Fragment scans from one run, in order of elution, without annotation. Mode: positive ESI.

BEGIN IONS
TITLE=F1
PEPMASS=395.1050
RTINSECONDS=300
89.063 14
114.060 12
133.082 12
133.095 18
149.016 36
149.023 55
185.053 12
217.109 12
237.139 10
268.091 10
269.100 100
270.101 14
271.178 10
275.109 24
337.158 11
337.171 16
353.126 11
377.268 14
END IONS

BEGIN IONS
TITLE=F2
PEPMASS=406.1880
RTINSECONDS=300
289.135 1
307.152 4
347.185 8
348.187 1
365.193 100
366.195 18
366.209 10
388.180 1
406.186 5
END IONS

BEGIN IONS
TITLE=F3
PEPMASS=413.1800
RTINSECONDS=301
106.092 19
114.090 100
114.099 23
120.089 19
223.112 27
231.076 16
268.211 30
281.120 28
290.083 18
297.075 19
315.084 22
318.205 18
332.202 22
351.227 32
356.183 31
368.188 23
395.209 32
396.214 17
END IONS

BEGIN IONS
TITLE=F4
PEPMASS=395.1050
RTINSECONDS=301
87.046 10
89.065 15
90.068 8
133.090 45
144.086 29
149.021 99
168.079 10
173.090 8
177.118 9
210.132 14
213.192 8
256.064 8
269.101 100
275.108 39
335.151 9
335.174 9
341.164 9
378.238 10
END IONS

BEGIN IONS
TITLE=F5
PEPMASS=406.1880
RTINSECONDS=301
307.155 5
329.246 1
347.183 8
348.182 2
348.200 2
365.194 100
366.198 15
366.214 5
388.190 1
END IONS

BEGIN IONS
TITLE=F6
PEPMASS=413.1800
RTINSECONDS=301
114.092 100
178.101 45
184.142 18
189.138 27
199.043 15
213.197 30
221.197 19
222.111 16
223.120 16
227.181 27
268.207 33
268.219 36
323.252 46
331.135 18
373.130 17
395.124 17
395.195 16
413.179 15
END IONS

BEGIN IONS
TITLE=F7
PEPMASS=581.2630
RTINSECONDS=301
128.078 51
133.105 51
156.098 68
210.148 69
254.087 80
279.715 56
325.266 84
336.221 49
379.160 68
393.148 62
395.985 79
414.207 87
461.522 64
494.310 56
515.238 49
523.278 68
551.232 100
573.338 78
END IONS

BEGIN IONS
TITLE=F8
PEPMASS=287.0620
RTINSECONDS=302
109.031 3
117.030 5
117.038 12
135.044 3
137.025 100
138.025 4
145.030 43
152.064 3
153.021 4
163.042 5
177.053 16
177.060 4
205.105 3
206.156 3
211.068 2
254.060 5
255.061 3
271.060 4
END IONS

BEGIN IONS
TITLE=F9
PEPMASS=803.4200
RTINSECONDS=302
163.071 1
174.079 1
350.138 1
406.218 1
479.218 1
481.079 1
507.258 1
522.996 1
580.269 1
586.959 1
637.207 2
648.759 1
670.562 1
673.757 1
697.186 1
782.515 1
799.392 1
803.423 100
END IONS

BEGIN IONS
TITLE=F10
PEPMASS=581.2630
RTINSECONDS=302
114.098 46
129.111 59
299.136 64
407.232 46
417.267 33
443.979 43
499.073 39
500.887 92
510.400 40
516.879 45
518.406 39
519.292 57
523.273 100
525.283 39
535.281 68
541.223 45
545.033 47
565.190 38
END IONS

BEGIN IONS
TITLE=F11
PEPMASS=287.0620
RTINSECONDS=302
93.037 3
117.040 7
137.023 100
138.020 3
138.030 8
145.030 41
149.064 4
163.037 8
163.044 3
177.055 24
178.064 3
181.067 3
229.109 3
255.055 3
256.194 2
258.076 2
269.079 3
270.249 7
END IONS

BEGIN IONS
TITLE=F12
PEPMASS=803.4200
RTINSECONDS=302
389.217 1
466.272 1
523.150 1
549.932 1
565.186 1
579.433 1
607.168 1
672.334 1
699.907 1
704.612 1
741.311 1
741.794 1
742.380 1
758.063 1
786.343 1
803.426 100
END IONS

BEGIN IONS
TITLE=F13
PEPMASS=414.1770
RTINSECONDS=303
55.061 43
100.077 42
114.090 98
114.099 69
130.088 45
149.023 79
158.062 38
207.069 54
212.167 39
243.117 40
257.142 43
267.098 48
296.224 47
305.122 39
332.171 100
374.164 37
374.175 46
375.192 70
END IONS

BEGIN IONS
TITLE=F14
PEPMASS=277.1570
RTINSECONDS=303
93.069 21
95.060 18
119.073 25
120.079 48
120.086 69
122.068 41
130.059 15
150.054 17
154.952 15
161.098 18
176.145 23
201.045 88
201.057 18
214.157 16
214.166 59
232.169 100
232.180 29
260.206 20
END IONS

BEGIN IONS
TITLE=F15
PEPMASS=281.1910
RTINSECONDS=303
90.054 5
99.056 48
117.062 31
117.070 31
122.988 5
149.025 24
153.025 5
154.068 10
163.996 5
172.129 5
172.137 5
181.141 6
196.102 5
199.145 100
200.150 10
207.065 5
207.074 4
219.013 4
END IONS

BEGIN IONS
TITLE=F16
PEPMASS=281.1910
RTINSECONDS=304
72.043 5
98.098 6
99.054 5
99.061 7
100.065 6
112.122 6
117.060 16
117.068 33
139.124 9
149.023 42
153.065 5
167.046 7
172.134 13
173.104 5
199.145 100
200.152 9
202.057 6
232.117 9
END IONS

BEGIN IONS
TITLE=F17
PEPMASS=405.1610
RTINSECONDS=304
102.095 1
114.096 1
181.072 1
235.034 2
264.090 1
273.078 1
273.089 1
307.151 6
307.171 1
322.231 2
332.201 2
347.149 8
347.189 4
361.172 2
365.195 100
369.878 2
387.175 10
388.184 2
END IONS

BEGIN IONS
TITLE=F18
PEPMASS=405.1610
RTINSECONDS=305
137.112 3
190.133 3
213.082 2
217.026 2
254.083 2
276.127 2
289.155 2
303.185 2
307.150 5
347.146 5
347.169 3
347.186 11
361.166 5
365.192 100
365.224 2
387.178 7
387.192 4
395.731 2
END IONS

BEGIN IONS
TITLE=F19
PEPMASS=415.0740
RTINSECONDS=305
98.096 6
112.108 7
139.073 9
149.023 56
149.031 16
157.050 10
167.032 10
183.153 8
207.070 100
232.107 5
247.083 5
274.167 8
289.071 13
289.084 8
314.035 6
333.175 12
354.212 7
397.210 7
END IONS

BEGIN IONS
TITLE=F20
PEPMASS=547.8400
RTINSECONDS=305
207.067 56
213.168 41
245.147 57
263.051 57
281.145 64
296.152 100
313.159 60
325.100 44
351.124 45
362.179 61
403.137 45
419.373 53
434.260 76
492.797 43
492.963 47
513.320 48
529.249 52
542.565 49
END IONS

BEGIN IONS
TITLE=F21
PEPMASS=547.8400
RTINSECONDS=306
70.069 38
144.096 32
155.105 30
183.116 38
252.041 33
262.101 37
278.151 30
327.166 51
342.663 34
388.060 31
422.201 36
439.676 100
448.048 30
452.240 34
482.831 75
483.847 45
530.720 33
531.190 35
END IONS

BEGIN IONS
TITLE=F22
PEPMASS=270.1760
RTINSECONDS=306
55.052 5
55.056 3
74.026 50
81.078 4
83.083 9
83.089 19
97.103 8
99.077 10
99.086 9
114.059 4
114.092 23
114.099 9
115.114 26
142.124 5
156.103 100
225.064 4
227.056 4
255.065 8
END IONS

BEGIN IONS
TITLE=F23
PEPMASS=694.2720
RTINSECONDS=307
153.082 5
209.096 5
268.108 6
269.093 100
270.092 13
352.133 4
353.104 4
421.144 7
423.157 6
423.178 6
441.174 22
458.201 7
486.196 25
486.216 8
487.195 6
580.294 4
650.338 3
673.393 8
END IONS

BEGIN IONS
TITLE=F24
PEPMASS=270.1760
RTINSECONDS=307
71.088 11
74.024 85
83.088 52
83.094 14
84.092 13
98.105 10
99.078 16
99.084 9
100.087 11
109.104 12
113.092 9
114.090 25
115.112 28
142.120 12
142.129 17
148.134 13
156.102 100
255.058 14
END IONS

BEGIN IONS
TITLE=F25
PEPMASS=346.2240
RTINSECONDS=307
97.100 25
107.974 37
136.973 27
148.120 35
149.025 100
151.046 37
155.109 48
207.066 32
218.161 29
219.070 50
219.155 47
221.120 29
221.130 94
230.093 53
262.148 26
264.159 39
265.126 71
288.146 37
END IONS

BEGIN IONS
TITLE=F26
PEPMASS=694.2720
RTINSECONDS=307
133.085 6
136.092 6
251.074 7
269.092 100
270.098 7
390.071 5
422.193 5
423.165 14
424.159 6
441.182 5
442.168 5
486.171 7
486.201 23
486.219 7
487.224 5
532.120 5
660.406 5
664.341 6
END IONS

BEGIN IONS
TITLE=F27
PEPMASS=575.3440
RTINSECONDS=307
89.059 42
89.066 7
99.081 28
131.066 10
133.087 100
134.095 8
143.107 5
143.116 7
175.100 4
177.104 6
177.114 27
177.125 10
195.127 10
231.174 5
239.152 7
271.102 6
283.170 5
558.422 5
END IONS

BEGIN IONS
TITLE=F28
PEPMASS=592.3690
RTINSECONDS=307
89.059 37
113.096 7
133.086 100
133.093 40
143.103 8
143.110 8
177.112 49
195.123 6
221.139 15
231.161 11
283.174 9
409.227 6
501.227 6
566.618 9
575.358 28
575.377 39
576.369 9
592.371 14
END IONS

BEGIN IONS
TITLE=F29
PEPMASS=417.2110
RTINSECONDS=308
89.059 74
100.077 24
133.085 65
133.096 45
144.085 23
150.022 28
177.117 37
193.085 30
207.065 39
208.068 18
213.212 29
254.163 27
279.078 26
313.172 28
361.126 26
400.141 23
414.149 21
417.216 100
END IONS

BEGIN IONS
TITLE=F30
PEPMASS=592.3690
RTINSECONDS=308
89.060 41
99.081 13
113.097 10
131.075 7
133.086 100
143.109 8
177.110 37
177.119 13
195.122 7
239.158 12
277.224 15
283.177 13
293.203 11
327.199 13
409.226 17
557.356 7
575.363 55
576.367 29
END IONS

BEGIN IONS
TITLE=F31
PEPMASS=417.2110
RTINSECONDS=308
89.056 77
89.062 31
109.065 25
133.084 100
144.079 41
149.022 42
150.025 25
182.063 25
188.105 31
204.114 22
204.976 22
208.071 52
221.139 27
229.038 23
229.054 25
281.090 23
285.075 25
342.047 27
END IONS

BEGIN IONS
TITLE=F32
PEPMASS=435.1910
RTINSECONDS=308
135.045 28
149.019 54
167.098 38
207.066 100
228.162 53
247.046 37
250.139 28
336.191 36
337.022 49
347.188 40
377.701 20
390.115 20
400.212 28
406.214 31
406.231 44
417.099 27
417.186 35
418.226 36
END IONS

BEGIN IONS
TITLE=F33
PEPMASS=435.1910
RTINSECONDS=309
58.045 31
131.088 22
159.973 17
170.097 20
207.067 26
249.094 18
337.017 37
337.036 22
337.183 44
343.049 19
357.142 21
389.187 17
390.149 35
391.183 27
406.214 100
407.209 17
414.075 18
435.185 44
END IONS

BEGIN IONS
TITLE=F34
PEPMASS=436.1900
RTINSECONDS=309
133.087 52
167.102 37
188.166 41
189.044 48
264.167 46
276.289 66
291.276 39
310.109 67
316.117 82
345.113 45
368.185 50
374.189 40
378.068 51
391.101 69
393.225 74
406.715 74
419.188 76
436.193 100
END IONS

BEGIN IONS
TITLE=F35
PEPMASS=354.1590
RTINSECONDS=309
84.098 16
97.066 19
107.090 23
132.086 13
133.088 15
150.042 24
180.177 14
181.140 24
184.088 14
197.047 28
216.076 36
249.054 14
254.069 19
254.109 16
293.187 14
296.147 100
336.259 17
354.158 16
END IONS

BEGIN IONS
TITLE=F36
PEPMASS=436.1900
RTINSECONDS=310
137.035 61
146.091 40
155.121 40
168.087 77
207.065 60
236.174 46
242.169 70
255.051 66
277.096 50
309.169 43
344.073 70
379.177 40
392.248 41
393.229 78
406.716 48
418.299 100
419.072 65
419.239 78
END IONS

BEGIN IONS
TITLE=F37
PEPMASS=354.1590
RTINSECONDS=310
148.041 15
149.051 57
165.142 14
171.089 14
196.065 18
197.044 15
203.037 17
207.108 16
257.184 22
273.090 17
273.129 19
290.155 18
292.238 22
296.142 100
296.153 83
297.147 19
313.127 28
335.970 15
END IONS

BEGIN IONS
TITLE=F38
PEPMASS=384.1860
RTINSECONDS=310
86.096 20
100.113 16
104.107 41
104.114 16
114.088 15
114.093 57
117.060 13
124.998 24
138.131 14
165.015 21
165.023 29
184.063 18
184.075 100
196.176 18
201.145 14
285.088 31
298.142 23
384.188 24
END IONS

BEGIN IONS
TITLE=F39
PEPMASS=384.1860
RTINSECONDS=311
99.103 12
104.107 18
114.092 60
121.075 11
125.002 26
165.018 56
184.075 100
201.156 14
208.074 12
209.168 22
240.085 16
266.218 11
285.081 25
303.112 16
322.257 13
325.200 13
344.190 20
378.322 14
END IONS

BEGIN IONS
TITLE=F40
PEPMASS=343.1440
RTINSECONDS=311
114.037 27
151.044 65
158.127 32
166.028 27
169.055 31
204.983 100
243.152 33
261.088 31
261.119 31
261.134 34
271.098 32
287.079 27
297.041 36
302.082 37
315.084 31
327.045 31
328.051 34
328.080 30
END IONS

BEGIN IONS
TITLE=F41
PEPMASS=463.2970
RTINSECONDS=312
114.091 97
121.088 74
197.180 60
229.046 51
256.130 44
261.937 50
271.154 50
361.196 47
381.113 44
388.242 49
393.220 61
407.222 51
408.677 77
421.295 67
428.277 47
446.297 54
447.676 100
461.361 57
END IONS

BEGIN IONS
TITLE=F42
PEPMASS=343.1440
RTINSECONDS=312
83.051 37
100.118 43
112.113 48
147.104 35
163.026 39
169.047 47
204.981 97
205.142 100
213.115 70
216.034 44
220.951 77
220.965 49
256.110 61
261.193 52
282.038 43
282.224 36
312.058 94
323.221 47
END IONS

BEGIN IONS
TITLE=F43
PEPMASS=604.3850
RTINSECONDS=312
93.071 41
112.078 38
196.140 67
199.132 48
300.139 72
354.089 39
375.074 39
423.327 72
428.401 64
465.809 43
466.263 41
485.680 69
501.278 53
540.891 51
577.372 43
586.315 100
587.283 63
589.266 73
END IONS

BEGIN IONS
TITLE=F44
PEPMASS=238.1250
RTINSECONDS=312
83.088 16
120.014 22
133.106 18
149.018 14
151.076 15
153.034 14
182.110 13
195.107 22
196.108 42
197.127 22
207.112 16
208.116 15
210.089 14
221.072 33
221.118 18
222.129 100
223.131 54
224.141 15
END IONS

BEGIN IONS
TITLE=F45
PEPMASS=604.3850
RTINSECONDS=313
177.111 35
268.137 42
278.170 31
329.157 30
393.318 28
446.731 31
472.167 35
474.336 53
495.278 28
506.026 32
532.884 43
537.365 30
570.223 30
574.881 33
583.821 33
587.250 100
588.391 39
END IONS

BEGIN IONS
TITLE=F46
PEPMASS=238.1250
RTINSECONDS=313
77.041 5
91.056 7
91.060 6
93.076 5
120.018 9
146.095 4
172.118 4
182.100 6
182.109 10
194.095 4
206.090 5
208.101 13
208.113 7
209.118 11
222.130 55
223.136 100
224.141 27
236.149 7
END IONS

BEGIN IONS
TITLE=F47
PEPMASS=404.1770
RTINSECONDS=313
344.183 100
345.187 16
END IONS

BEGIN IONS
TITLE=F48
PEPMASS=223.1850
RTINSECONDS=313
59.060 16
81.033 3
83.084 14
83.090 8
97.966 10
97.972 13
100.115 10
121.034 9
126.068 4
140.051 3
141.139 100
141.150 16
142.135 51
142.152 10
181.014 4
195.086 5
208.114 6
209.122 15
END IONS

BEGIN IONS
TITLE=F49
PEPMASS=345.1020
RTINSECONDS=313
100.114 6
122.073 3
151.036 4
155.134 5
161.037 5
161.071 3
197.110 4
214.117 4
255.161 26
262.871 5
263.089 4
268.210 3
273.169 100
274.171 11
286.988 4
304.129 6
309.048 7
310.041 3
END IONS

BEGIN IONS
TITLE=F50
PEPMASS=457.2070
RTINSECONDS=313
87.045 22
153.138 28
193.098 26
200.082 28
207.073 22
271.129 45
296.279 23
315.177 100
316.180 26
319.688 54
335.100 30
354.054 24
359.190 23
428.237 81
428.730 30
435.212 24
440.172 31
440.347 27
END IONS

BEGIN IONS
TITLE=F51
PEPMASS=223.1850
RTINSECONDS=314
59.061 10
59.065 8
83.087 20
96.940 7
97.970 22
100.112 12
100.121 4
121.064 6
140.044 4
141.140 100
142.134 68
142.145 19
146.113 4
159.087 8
164.017 5
195.107 6
209.117 15
209.133 9
END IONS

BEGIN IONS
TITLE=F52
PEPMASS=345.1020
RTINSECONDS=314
83.092 8
105.078 6
114.092 8
131.083 5
147.010 5
147.073 5
168.147 5
169.043 6
197.116 5
215.128 5
219.019 9
245.168 10
255.158 21
268.225 5
273.167 100
274.167 15
305.097 9
327.214 5
END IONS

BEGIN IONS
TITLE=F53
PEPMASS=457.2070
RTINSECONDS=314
101.069 18
132.096 17
134.090 27
147.077 18
149.144 24
193.127 44
200.038 18
206.148 21
217.099 24
245.064 22
293.217 18
327.088 31
350.126 25
422.155 18
428.229 100
435.210 26
435.224 36
439.234 31
END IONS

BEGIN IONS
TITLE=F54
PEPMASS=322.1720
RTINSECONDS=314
79.055 13
81.070 4
91.054 16
92.062 2
93.071 4
105.071 37
107.086 16
108.091 1
119.086 25
121.101 23
122.108 1
130.086 2
147.117 100
148.119 5
148.126 2
165.127 8
175.111 5
193.125 5
END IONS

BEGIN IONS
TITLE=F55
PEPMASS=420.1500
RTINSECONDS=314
117.078 9
149.019 14
149.024 16
149.034 15
202.172 6
207.063 47
207.076 11
229.046 100
229.058 43
254.134 8
265.108 39
305.138 7
322.256 7
363.168 12
363.184 20
379.208 12
380.220 7
403.255 9
END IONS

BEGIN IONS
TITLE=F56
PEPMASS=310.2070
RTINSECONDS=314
67.058 4
68.051 2
108.086 2
138.128 16
150.130 2
164.141 2
179.106 4
192.152 2
194.153 2
246.221 2
246.230 2
257.212 3
257.228 3
264.229 3
264.241 5
274.215 2
292.228 100
293.226 16
END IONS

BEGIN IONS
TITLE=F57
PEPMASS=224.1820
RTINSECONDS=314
60.054 10
60.061 20
69.073 12
83.086 13
96.086 13
96.936 7
97.071 7
97.963 11
97.972 6
100.111 32
114.091 17
114.101 13
125.062 27
141.143 8
142.135 100
149.029 14
194.103 6
209.128 20
END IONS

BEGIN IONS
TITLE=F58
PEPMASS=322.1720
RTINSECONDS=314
77.039 2
79.055 8
81.070 3
91.053 13
91.060 5
93.071 6
105.071 33
106.078 2
107.085 14
119.086 31
120.087 2
121.101 21
122.109 2
147.117 100
148.122 7
165.127 6
175.113 4
193.124 2
END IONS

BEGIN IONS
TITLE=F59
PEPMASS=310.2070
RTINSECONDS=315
110.100 4
111.108 5
124.112 4
126.123 6
138.126 16
138.136 15
171.013 5
179.112 5
236.197 3
250.128 3
251.095 4
264.197 4
264.246 12
274.215 10
292.169 4
292.227 100
293.221 7
293.235 20
END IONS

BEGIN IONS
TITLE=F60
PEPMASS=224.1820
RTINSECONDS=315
60.052 6
79.058 6
81.069 6
83.086 10
96.081 16
97.064 7
97.968 24
100.113 23
109.050 6
114.093 11
123.088 6
125.058 12
137.964 8
142.135 100
142.912 7
182.103 5
208.113 10
209.123 16
END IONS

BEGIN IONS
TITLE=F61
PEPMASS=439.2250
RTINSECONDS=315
89.061 100
114.093 21
130.051 12
131.071 16
133.087 92
133.097 16
144.081 60
155.128 13
177.111 27
228.154 12
245.188 13
261.109 14
292.193 18
310.240 17
383.304 21
404.184 16
419.233 22
436.243 14
END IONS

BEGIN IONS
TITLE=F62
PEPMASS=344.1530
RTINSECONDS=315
119.093 5
124.039 4
144.083 5
182.056 3
183.105 4
187.120 9
215.122 6
245.062 10
255.157 18
256.107 5
262.051 5
263.030 6
273.165 100
273.174 68
281.121 4
286.151 5
309.043 9
327.041 5
END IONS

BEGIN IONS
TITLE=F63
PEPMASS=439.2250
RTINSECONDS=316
89.060 90
89.066 56
124.063 37
133.085 100
133.096 73
144.077 93
151.072 55
159.116 43
167.086 48
177.115 70
220.186 38
221.134 51
226.194 42
287.149 41
324.272 42
331.181 47
393.139 38
421.235 38
END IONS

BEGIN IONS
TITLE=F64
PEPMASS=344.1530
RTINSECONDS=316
121.063 5
122.102 4
152.146 5
177.015 4
178.049 5
195.129 5
215.107 6
245.059 7
255.160 15
257.138 4
263.042 4
263.142 6
272.150 4
272.161 16
273.161 52
273.173 100
299.195 7
327.099 5
END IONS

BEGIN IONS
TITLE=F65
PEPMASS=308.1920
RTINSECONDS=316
122.060 2
123.069 2
136.073 2
136.081 1
179.130 3
192.142 2
262.216 9
263.220 1
290.211 100
291.215 15
END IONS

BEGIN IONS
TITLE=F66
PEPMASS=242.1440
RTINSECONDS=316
69.074 7
79.052 16
79.057 12
83.085 13
96.081 65
96.088 14
97.066 21
100.077 7
100.112 17
114.091 68
119.085 9
122.030 7
124.074 45
124.080 17
125.061 100
150.084 10
196.172 61
210.131 9
END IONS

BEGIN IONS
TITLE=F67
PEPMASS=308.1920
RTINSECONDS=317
122.063 1
136.075 3
178.125 1
179.130 4
192.139 2
262.217 8
263.224 1
290.211 100
291.215 14
END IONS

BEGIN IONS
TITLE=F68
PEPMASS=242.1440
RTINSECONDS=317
54.039 25
79.055 23
81.076 17
83.082 16
83.088 63
96.083 83
105.069 20
114.094 100
124.073 43
124.081 44
125.058 90
125.066 16
129.071 17
182.169 18
196.175 31
199.098 20
200.096 15
227.073 16
END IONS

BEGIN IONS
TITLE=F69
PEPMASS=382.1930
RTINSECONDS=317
71.056 5
79.056 6
83.056 9
91.058 5
105.064 7
105.071 18
119.086 19
121.103 13
147.119 100
148.119 7
149.028 9
165.123 8
165.132 5
175.108 6
175.120 10
193.124 16
307.143 5
365.197 4
END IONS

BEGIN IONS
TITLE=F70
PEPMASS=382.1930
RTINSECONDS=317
85.037 9
91.051 13
93.069 12
105.069 18
107.085 12
107.095 16
119.085 17
119.093 9
121.104 11
147.117 100
159.117 13
163.072 11
165.125 19
175.110 13
193.134 10
264.065 9
294.049 9
365.155 9
END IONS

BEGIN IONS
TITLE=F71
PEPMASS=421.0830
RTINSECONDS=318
112.112 1
149.023 24
149.030 8
150.025 2
171.005 8
171.016 1
185.055 1
185.069 2
207.065 50
208.067 1
208.078 2
215.053 1
229.047 100
230.056 5
265.107 4
317.063 3
363.177 1
403.212 1
END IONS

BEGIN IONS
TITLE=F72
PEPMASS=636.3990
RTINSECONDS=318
89.060 25
99.086 7
113.096 7
131.067 7
133.087 100
143.105 11
143.113 6
177.111 30
177.119 15
187.138 24
221.138 6
231.163 25
283.177 7
337.218 7
425.284 5
575.367 11
619.390 29
620.395 17
END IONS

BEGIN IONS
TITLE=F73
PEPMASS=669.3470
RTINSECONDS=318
276.740 37
314.171 32
327.234 72
434.245 32
447.240 46
507.121 33
513.299 100
532.620 43
570.287 37
584.880 33
595.167 34
607.283 45
611.313 48
612.247 36
620.424 33
652.263 45
661.445 66
667.835 38
END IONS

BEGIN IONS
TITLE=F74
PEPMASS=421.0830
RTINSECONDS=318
148.066 2
149.025 26
150.032 1
157.047 2
171.006 14
185.069 1
188.119 2
207.066 38
208.070 4
215.052 2
224.194 1
229.048 100
230.049 9
231.054 1
265.105 4
265.120 2
317.046 1
336.218 1
END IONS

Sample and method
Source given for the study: cover crops
Study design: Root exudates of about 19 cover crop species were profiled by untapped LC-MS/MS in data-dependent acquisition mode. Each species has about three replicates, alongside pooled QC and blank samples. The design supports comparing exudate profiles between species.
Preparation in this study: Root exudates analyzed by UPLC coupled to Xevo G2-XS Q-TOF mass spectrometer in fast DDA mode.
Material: root exudate
Study: CoverCrop RootExudates LCMS/MS DDA
Repository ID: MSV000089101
